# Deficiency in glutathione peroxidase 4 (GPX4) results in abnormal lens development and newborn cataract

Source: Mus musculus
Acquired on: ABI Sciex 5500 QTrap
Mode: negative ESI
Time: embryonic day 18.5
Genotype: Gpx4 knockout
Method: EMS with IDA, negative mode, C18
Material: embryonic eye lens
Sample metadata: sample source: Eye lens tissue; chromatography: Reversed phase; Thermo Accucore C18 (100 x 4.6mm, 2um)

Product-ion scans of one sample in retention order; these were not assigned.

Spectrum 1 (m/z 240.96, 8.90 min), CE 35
108.18 / 5; 116.27 / 51; 130.44 / 20; 132.33 / 72; 136.24 / 9; 152.16 / 32; 154.34 / 34; 156.12 / 11;
158.40 / 8; 168.84 / 17; 172.33 / 8; 176.64 / 9; 180.39 / 32; 182.19 / 4; 182.70 / 6; 192.54 / 5;
196.52 / 58; 200.30 / 25; 220.39 / 100; 221.27 / 10; 241.11 / 11

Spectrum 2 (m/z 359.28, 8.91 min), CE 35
115.98 / 4; 140.09 / 6; 204.16 / 10; 254.28 / 8; 276.72 / 4; 298.23 / 72; 299.94 / 6; 318.39 / 54;
338.50 / 29; 342.60 / 24; 352.38 / 6; 356.53 / 100

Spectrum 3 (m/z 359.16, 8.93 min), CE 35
184.18 / 5; 204.06 / 3; 226.41 / 34; 233.83 / 13; 254.32 / 50; 274.34 / 25; 278.31 / 36; 288.14 / 3;
298.30 / 89; 318.38 / 100; 330.38 / 10; 338.41 / 61; 356.58 / 25

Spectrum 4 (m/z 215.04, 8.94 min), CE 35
154.20 / 33; 154.95 / 4; 155.53 / 25; 156.36 / 100; 157.38 / 13; 194.15 / 11

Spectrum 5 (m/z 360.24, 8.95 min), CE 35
144.12 / 15; 144.94 / 4; 271.64 / 25; 275.32 / 4; 299.45 / 12; 301.61 / 11; 317.54 / 27; 319.38 / 7;
339.46 / 16; 340.44 / 15; 360.56 / 100

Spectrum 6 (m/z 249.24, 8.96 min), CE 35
116.33 / 19; 134.30 / 15; 150.00 / 24; 180.32 / 79; 182.47 / 10; 184.25 / 16; 188.27 / 27; 204.75 / 95;
220.37 / 10; 228.22 / 100; 228.70 / 32; 234.93 / 5

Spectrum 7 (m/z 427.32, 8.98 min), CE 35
298.21 / 17; 302.55 / 63; 306.44 / 32; 314.04 / 31; 318.43 / 25; 322.49 / 54; 338.30 / 25; 340.40 / 39;
342.27 / 32; 346.33 / 34; 366.36 / 32; 378.50 / 100; 386.39 / 54; 406.44 / 90; 408.85 / 15

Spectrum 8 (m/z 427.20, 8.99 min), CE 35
214.26 / 8; 218.18 / 7; 222.33 / 12; 258.72 / 11; 278.57 / 16; 282.36 / 12; 298.40 / 13; 300.28 / 10;
302.48 / 34; 304.44 / 11; 306.49 / 17; 310.36 / 10; 318.24 / 26; 318.70 / 19; 320.47 / 12; 322.38 / 27;
326.52 / 36; 328.47 / 9; 338.54 / 21; 342.38 / 39; 346.32 / 41; 358.45 / 15; 362.66 / 11; 366.45 / 78;
378.31 / 9; 386.38 / 100; 406.42 / 54; 408.45 / 22

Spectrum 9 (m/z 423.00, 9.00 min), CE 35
156.22 / 13; 213.60 / 7; 230.38 / 9; 234.27 / 8; 242.54 / 8; 274.43 / 10; 278.28 / 24; 290.58 / 7;
298.26 / 100; 302.55 / 10; 314.52 / 14; 316.45 / 20; 318.47 / 45; 320.36 / 24; 322.44 / 31; 331.36 / 9;
332.41 / 11; 333.72 / 8; 334.44 / 28; 336.35 / 12; 338.56 / 15; 342.45 / 65; 354.37 / 20; 358.23 / 9;
362.40 / 42; 378.86 / 11; 382.39 / 59; 402.43 / 67

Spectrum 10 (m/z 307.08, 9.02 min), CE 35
152.37 / 14; 154.98 / 8; 158.51 / 15; 160.92 / 14; 172.34 / 11; 176.04 / 14; 178.17 / 15; 182.44 / 12;
182.97 / 7; 192.44 / 14; 198.33 / 14; 202.34 / 16; 214.46 / 20; 216.02 / 7; 220.29 / 15; 222.27 / 27;
226.34 / 17; 228.75 / 7; 238.33 / 10; 242.09 / 16; 242.61 / 17; 246.55 / 31; 258.12 / 12; 262.30 / 8;
266.41 / 100; 278.28 / 7; 286.34 / 53; 288.49 / 10

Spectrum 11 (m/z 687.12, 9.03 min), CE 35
312.67 / 77; 346.47 / 92; 374.58 / 35; 402.35 / 73; 404.74 / 46; 408.58 / 38; 410.45 / 37; 412.15 / 54;
418.60 / 92; 422.53 / 83; 432.54 / 42; 436.43 / 77; 448.15 / 58; 450.38 / 48; 456.40 / 35; 458.41 / 35;
460.44 / 42; 462.39 / 62; 478.40 / 35; 482.59 / 85; 496.48 / 38; 502.75 / 35; 540.54 / 40; 542.52 / 100;
546.49 / 71; 586.56 / 54; 606.75 / 63; 666.72 / 100

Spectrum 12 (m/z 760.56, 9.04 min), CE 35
306.12 / 7; 308.44 / 6; 362.88 / 10; 386.61 / 7; 390.57 / 5; 404.44 / 6; 408.71 / 23; 410.38 / 9;
426.43 / 9; 434.41 / 7; 436.21 / 5; 448.38 / 10; 476.59 / 9; 480.42 / 6; 496.43 / 7; 512.63 / 7;
518.63 / 5; 540.45 / 5; 549.88 / 5; 559.08 / 5; 561.20 / 11; 596.52 / 8; 600.39 / 7; 622.70 / 6;
636.63 / 5; 714.00 / 100; 742.62 / 8; 760.68 / 17

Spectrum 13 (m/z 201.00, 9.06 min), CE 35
116.09 / 6; 136.16 / 16; 138.51 / 25; 145.17 / 6; 155.33 / 24; 156.42 / 96; 157.37 / 20; 160.10 / 15;
164.18 / 4; 180.29 / 100; 181.20 / 3

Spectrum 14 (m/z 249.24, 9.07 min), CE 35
116.34 / 25; 140.07 / 11; 144.29 / 11; 164.04 / 16; 176.48 / 9; 178.10 / 18; 182.18 / 20; 188.52 / 37;
202.46 / 14; 208.39 / 45; 220.92 / 32; 228.18 / 100

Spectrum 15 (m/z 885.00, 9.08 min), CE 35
306.57 / 42; 310.23 / 27; 316.64 / 52; 318.46 / 17; 324.41 / 17; 334.72 / 28; 368.40 / 25; 438.24 / 25;
482.76 / 25; 524.50 / 14; 552.32 / 45; 554.66 / 28; 564.60 / 21; 596.61 / 27; 616.48 / 34; 660.56 / 28;
680.64 / 25; 700.64 / 18; 722.58 / 48; 724.46 / 14; 756.76 / 17; 764.76 / 18; 784.45 / 20; 798.88 / 20;
824.68 / 30; 844.80 / 17; 884.77 / 38; 885.23 / 100

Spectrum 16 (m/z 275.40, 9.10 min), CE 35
140.18 / 5; 146.22 / 12; 147.60 / 14; 170.22 / 49; 171.14 / 11; 178.34 / 19; 186.12 / 6; 186.52 / 10;
187.56 / 8; 188.55 / 7; 200.30 / 10; 205.98 / 4; 212.44 / 10; 214.26 / 68; 215.15 / 25; 215.82 / 2;
218.25 / 3; 228.66 / 13; 230.47 / 72; 233.02 / 10; 234.47 / 43; 235.46 / 14; 254.49 / 67; 255.45 / 45;
259.65 / 25; 275.16 / 100

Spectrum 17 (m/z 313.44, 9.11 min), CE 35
112.17 / 8; 120.11 / 5; 136.32 / 8; 140.29 / 18; 141.15 / 2; 150.44 / 6; 170.61 / 5; 184.31 / 8;
189.43 / 10; 207.23 / 5; 208.57 / 6; 213.37 / 6; 228.19 / 9; 229.28 / 4; 231.89 / 5; 250.70 / 19;
252.38 / 19; 253.40 / 10; 266.17 / 5; 266.89 / 20; 268.45 / 6; 272.11 / 9; 292.47 / 14; 293.32 / 9;
294.28 / 15; 295.35 / 8; 297.28 / 3; 313.48 / 100

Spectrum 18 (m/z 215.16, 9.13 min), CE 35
154.41 / 70; 155.24 / 19; 156.31 / 100; 157.06 / 14

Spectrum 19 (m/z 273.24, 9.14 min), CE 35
116.17 / 16; 118.04 / 7; 120.21 / 10; 136.18 / 2; 142.30 / 20; 142.58 / 14; 160.10 / 6; 161.90 / 6;
166.28 / 34; 168.32 / 36; 170.38 / 70; 176.11 / 3; 182.62 / 16; 184.17 / 8; 186.45 / 33; 192.33 / 18;
204.45 / 18; 208.44 / 23; 212.63 / 16; 226.21 / 17; 232.45 / 68; 244.67 / 14; 252.48 / 100; 254.21 / 3

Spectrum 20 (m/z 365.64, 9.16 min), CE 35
188.17 / 2; 192.35 / 7; 196.43 / 5; 213.08 / 4; 220.50 / 4; 230.88 / 3; 239.28 / 3; 240.53 / 3;
241.38 / 10; 257.10 / 4; 260.98 / 4; 281.33 / 8; 285.44 / 7; 293.31 / 4; 297.25 / 8; 298.11 / 4;
301.32 / 14; 304.32 / 4; 305.45 / 27; 307.47 / 3; 318.39 / 3; 319.31 / 3; 325.36 / 27; 326.79 / 5;
337.52 / 3; 345.52 / 37; 347.41 / 6; 365.38 / 100

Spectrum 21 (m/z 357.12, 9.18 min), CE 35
128.30 / 12; 132.60 / 6; 144.60 / 4; 168.31 / 6; 169.20 / 3; 192.36 / 6; 204.94 / 9; 208.24 / 5;
230.69 / 14; 232.41 / 16; 244.27 / 4; 252.31 / 10; 256.54 / 6; 266.40 / 4; 268.38 / 8; 274.32 / 18;
276.49 / 7; 292.30 / 17; 296.32 / 12; 298.22 / 5; 308.17 / 6; 310.60 / 6; 312.32 / 11; 316.46 / 100;
317.38 / 8; 328.24 / 16; 336.47 / 43; 338.33 / 4

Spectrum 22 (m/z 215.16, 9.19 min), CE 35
154.30 / 54; 155.37 / 58; 156.42 / 100; 157.10 / 12; 194.55 / 42

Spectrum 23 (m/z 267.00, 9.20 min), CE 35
116.16 / 23; 134.33 / 10; 154.29 / 10; 162.98 / 5; 172.27 / 8; 178.21 / 22; 180.66 / 8; 182.49 / 31;
182.98 / 44; 198.40 / 26; 199.32 / 15; 202.26 / 18; 206.63 / 73; 216.29 / 65; 218.28 / 10; 222.00 / 33;
226.53 / 100; 238.26 / 6; 238.67 / 12; 246.21 / 64; 246.59 / 35; 267.37 / 32

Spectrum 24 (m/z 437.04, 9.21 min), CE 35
316.25 / 3; 376.47 / 2; 379.69 / 8; 380.70 / 100; 382.23 / 2; 396.48 / 4; 416.62 / 2; 421.79 / 10;
436.74 / 49

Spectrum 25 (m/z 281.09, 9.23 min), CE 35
118.33 / 6; 132.38 / 10; 136.19 / 7; 147.07 / 6; 148.16 / 45; 152.04 / 16; 156.26 / 9; 158.29 / 13;
172.12 / 10; 176.27 / 29; 176.97 / 6; 180.46 / 12; 194.34 / 24; 195.08 / 10; 196.37 / 65; 198.65 / 6;
200.47 / 18; 216.65 / 74; 220.40 / 70; 221.15 / 14; 232.32 / 55; 234.10 / 30; 235.13 / 10; 236.29 / 18;
240.55 / 100; 246.84 / 8; 252.12 / 23; 260.32 / 98

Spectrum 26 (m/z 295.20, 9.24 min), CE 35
116.11 / 10; 137.96 / 5; 150.34 / 10; 152.48 / 10; 168.41 / 26; 170.40 / 24; 180.27 / 3; 182.25 / 26;
190.45 / 13; 210.57 / 100; 212.23 / 7; 224.70 / 8; 226.23 / 19; 230.30 / 13; 234.24 / 31; 237.46 / 4;
246.39 / 13; 250.78 / 4; 251.49 / 6; 254.39 / 68; 266.35 / 37; 273.88 / 11; 274.39 / 45; 275.06 / 9

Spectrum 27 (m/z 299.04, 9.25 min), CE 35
152.06 / 2; 154.28 / 38; 174.23 / 6; 176.40 / 4; 190.44 / 2; 192.12 / 3; 194.24 / 3; 196.32 / 96;
210.40 / 4; 214.37 / 7; 218.39 / 2; 234.47 / 2; 238.40 / 100; 250.34 / 3; 252.55 / 4; 256.88 / 2;
258.46 / 4; 270.36 / 3; 278.36 / 19

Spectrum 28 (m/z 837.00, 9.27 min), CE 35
348.48 / 58; 350.47 / 42; 356.64 / 38; 358.35 / 67; 410.23 / 42; 430.51 / 25; 460.42 / 46; 478.44 / 33;
482.42 / 79; 500.43 / 25; 522.49 / 42; 528.29 / 25; 530.58 / 33; 534.61 / 25; 540.42 / 100; 548.58 / 88;
552.41 / 29; 572.50 / 96; 584.76 / 38; 630.48 / 33; 652.45 / 29; 676.49 / 25; 690.96 / 38; 758.64 / 38;
796.77 / 33; 808.89 / 29; 818.64 / 38; 837.07 / 62

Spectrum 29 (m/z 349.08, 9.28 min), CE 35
120.41 / 4; 134.17 / 12; 154.39 / 4; 176.39 / 6; 180.74 / 10; 192.13 / 5; 204.25 / 14; 214.66 / 6;
224.03 / 12; 226.21 / 9; 232.53 / 9; 240.49 / 14; 242.33 / 9; 244.35 / 9; 246.45 / 23; 248.41 / 10;
260.48 / 10; 264.21 / 20; 266.16 / 4; 268.41 / 18; 284.35 / 3; 288.20 / 21; 304.39 / 12; 308.49 / 63;
328.38 / 100; 329.11 / 23; 330.32 / 18; 349.27 / 7

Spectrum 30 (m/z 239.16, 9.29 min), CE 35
134.31 / 41; 142.41 / 13; 154.38 / 60; 170.33 / 28; 174.21 / 4; 175.27 / 4; 178.39 / 38; 190.08 / 4;
190.68 / 11; 194.47 / 60; 195.14 / 19; 196.47 / 13; 198.36 / 100; 199.17 / 11; 210.42 / 31; 218.39 / 35;
239.28 / 6

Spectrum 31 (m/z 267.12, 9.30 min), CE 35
116.01 / 3; 116.35 / 10; 122.21 / 20; 132.08 / 4; 142.33 / 19; 143.02 / 5; 162.41 / 22; 164.22 / 16;
166.29 / 10; 176.23 / 12; 178.35 / 18; 182.29 / 35; 184.50 / 20; 195.10 / 8; 196.00 / 10; 198.33 / 18;
199.31 / 12; 202.24 / 23; 206.26 / 58; 206.87 / 17; 216.40 / 35; 218.25 / 15; 222.56 / 63; 226.41 / 68;
228.29 / 10; 246.23 / 100; 249.18 / 18; 267.46 / 43

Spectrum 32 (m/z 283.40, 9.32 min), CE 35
201.96 / 13; 214.32 / 18; 223.44 / 23; 262.14 / 12; 262.85 / 7; 283.57 / 100

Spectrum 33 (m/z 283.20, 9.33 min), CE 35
116.07 / 3; 178.50 / 28; 193.80 / 21; 201.94 / 6; 218.10 / 2; 242.30 / 44; 283.47 / 100

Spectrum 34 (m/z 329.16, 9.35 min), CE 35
282.62 / 100; 308.32 / 4

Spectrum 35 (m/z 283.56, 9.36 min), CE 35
264.79 / 5; 283.53 / 100

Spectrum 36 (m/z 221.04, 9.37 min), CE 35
116.36 / 8; 132.43 / 24; 134.07 / 5; 136.42 / 31; 138.48 / 8; 154.29 / 87; 155.26 / 7; 156.28 / 100;
160.38 / 24; 174.39 / 89; 176.45 / 26; 180.45 / 47; 192.23 / 29; 200.36 / 41; 205.35 / 9

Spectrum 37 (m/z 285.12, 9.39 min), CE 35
132.31 / 11; 154.32 / 12; 156.18 / 6; 160.42 / 13; 164.81 / 18; 176.39 / 12; 178.21 / 14; 180.50 / 53;
182.21 / 11; 184.23 / 3; 198.26 / 13; 202.23 / 10; 204.38 / 23; 206.21 / 9; 208.17 / 5; 210.59 / 50;
211.08 / 14; 216.31 / 42; 220.54 / 23; 222.49 / 55; 224.39 / 20; 228.84 / 5; 240.36 / 21; 244.47 / 96;
246.87 / 6; 256.48 / 24; 264.30 / 100; 265.32 / 4

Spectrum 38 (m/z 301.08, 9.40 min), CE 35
124.29 / 7; 146.45 / 20; 148.25 / 8; 154.17 / 9; 156.11 / 13; 156.62 / 10; 164.13 / 7; 170.31 / 7;
172.26 / 7; 176.26 / 20; 192.25 / 12; 196.30 / 35; 197.17 / 13; 198.48 / 62; 208.80 / 10; 214.03 / 10;
216.33 / 11; 220.40 / 13; 232.26 / 17; 236.23 / 8; 238.43 / 9; 240.47 / 100; 252.42 / 13; 260.43 / 64;
272.27 / 5; 280.31 / 46

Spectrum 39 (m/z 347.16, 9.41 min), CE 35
176.37 / 11; 182.23 / 2; 198.27 / 65; 202.26 / 18; 214.64 / 12; 216.25 / 3; 218.25 / 7; 222.33 / 17;
232.26 / 4; 240.35 / 100; 242.29 / 16; 243.20 / 16; 246.48 / 12; 248.39 / 18; 250.01 / 5; 258.36 / 12;
266.37 / 12; 276.50 / 10; 282.34 / 4; 286.30 / 33; 298.39 / 11; 300.47 / 14; 306.37 / 84; 326.49 / 70;
328.33 / 24; 347.43 / 12

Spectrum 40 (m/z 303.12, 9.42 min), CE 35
136.41 / 2; 154.25 / 34; 154.89 / 3; 182.52 / 5; 196.30 / 100; 197.41 / 3; 198.33 / 4; 214.32 / 3;
216.51 / 3; 222.21 / 6; 238.41 / 20; 242.30 / 3; 256.46 / 15; 262.33 / 6; 282.42 / 8; 284.55 / 2

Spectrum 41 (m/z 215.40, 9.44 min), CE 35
135.99 / 4; 154.14 / 41; 154.97 / 5; 155.57 / 29; 156.47 / 100; 157.49 / 27; 198.35 / 14; 200.11 / 4

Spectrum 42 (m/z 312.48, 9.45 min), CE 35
112.15 / 9; 116.35 / 6; 138.31 / 6; 148.22 / 11; 178.50 / 2; 188.42 / 14; 198.17 / 6; 204.08 / 6;
204.43 / 2; 204.81 / 3; 208.32 / 7; 216.24 / 4; 224.16 / 14; 226.14 / 2; 228.93 / 14; 242.16 / 14;
244.50 / 9; 248.63 / 13; 252.46 / 9; 263.95 / 19; 272.47 / 14; 276.21 / 6; 292.23 / 27; 312.29 / 100

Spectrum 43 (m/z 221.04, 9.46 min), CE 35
116.37 / 20; 122.59 / 7; 136.33 / 75; 145.26 / 6; 152.18 / 12; 154.35 / 100; 156.15 / 69; 158.25 / 14;
160.24 / 19; 161.16 / 18; 172.31 / 26; 174.15 / 17; 174.83 / 22; 176.48 / 56; 180.45 / 22; 192.01 / 23;
192.80 / 20; 200.27 / 62; 202.50 / 24

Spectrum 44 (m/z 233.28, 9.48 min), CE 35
120.38 / 10; 166.32 / 15; 168.36 / 10; 172.08 / 3; 186.48 / 100; 188.53 / 10; 192.06 / 9; 204.34 / 24;
205.20 / 4; 212.43 / 30; 214.27 / 85; 215.08 / 18; 233.39 / 53

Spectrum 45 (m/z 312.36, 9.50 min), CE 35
138.30 / 100; 208.20 / 15; 263.65 / 31; 272.30 / 56; 276.20 / 18; 292.38 / 45; 294.03 / 40

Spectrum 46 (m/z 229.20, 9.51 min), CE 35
136.35 / 18; 140.19 / 17; 144.18 / 21; 160.37 / 17; 161.12 / 37; 166.35 / 16; 167.35 / 7; 168.30 / 21;
180.33 / 26; 182.41 / 49; 184.50 / 78; 188.41 / 92; 200.68 / 15; 208.39 / 100; 209.05 / 25

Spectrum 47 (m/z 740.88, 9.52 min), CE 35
304.34 / 62; 312.36 / 36; 330.12 / 60; 336.00 / 66; 410.43 / 36; 412.48 / 32; 418.65 / 50; 424.38 / 48;
428.53 / 40; 436.57 / 64; 440.61 / 44; 450.36 / 48; 470.32 / 32; 472.90 / 40; 486.48 / 40; 514.32 / 54;
516.37 / 66; 536.29 / 36; 550.46 / 52; 554.48 / 38; 556.52 / 40; 574.59 / 30; 576.57 / 40; 640.63 / 32;
660.50 / 44; 680.65 / 46; 720.67 / 50; 740.62 / 100

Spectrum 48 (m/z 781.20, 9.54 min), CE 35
342.47 / 60; 354.42 / 33; 374.52 / 100; 386.52 / 44; 414.51 / 31; 422.28 / 44; 426.42 / 50; 428.46 / 29;
436.47 / 31; 444.22 / 40; 454.55 / 56; 456.36 / 29; 472.33 / 85; 476.37 / 40; 490.50 / 65; 492.55 / 38;
496.55 / 31; 502.52 / 29; 507.68 / 29; 536.57 / 50; 556.52 / 31; 614.62 / 96; 640.69 / 71; 660.65 / 33;
680.61 / 31; 740.74 / 75; 760.93 / 44; 780.97 / 60

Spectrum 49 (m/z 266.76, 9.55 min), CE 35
118.35 / 22; 130.32 / 9; 140.52 / 14; 148.32 / 14; 160.05 / 2; 162.34 / 15; 162.80 / 5; 170.48 / 12;
178.42 / 23; 182.31 / 31; 184.30 / 13; 186.10 / 2; 186.59 / 17; 190.23 / 2; 198.07 / 10; 198.66 / 31;
202.18 / 11; 206.35 / 76; 216.78 / 3; 218.22 / 11; 220.66 / 11; 222.17 / 15; 226.35 / 84; 227.23 / 4;
238.79 / 4; 246.35 / 100; 247.29 / 18; 267.10 / 5

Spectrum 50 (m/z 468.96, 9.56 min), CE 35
198.36 / 16; 298.28 / 16; 300.47 / 19; 302.34 / 11; 304.37 / 100; 306.11 / 12; 316.59 / 19; 318.26 / 14;
320.52 / 15; 322.42 / 12; 324.47 / 54; 340.32 / 21; 342.47 / 14; 344.43 / 46; 348.37 / 19; 350.30 / 23;
360.38 / 24; 362.30 / 13; 364.48 / 29; 368.41 / 38; 384.29 / 18; 388.38 / 30; 400.40 / 18; 408.44 / 44;
425.05 / 12; 428.33 / 41; 448.38 / 42; 450.43 / 13

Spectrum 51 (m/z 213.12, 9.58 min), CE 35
128.01 / 10; 144.10 / 6; 148.44 / 5; 150.36 / 9; 152.38 / 5; 164.36 / 32; 168.39 / 8; 172.46 / 3;
192.43 / 29; 193.26 / 6; 197.31 / 100; 210.49 / 4; 213.39 / 13
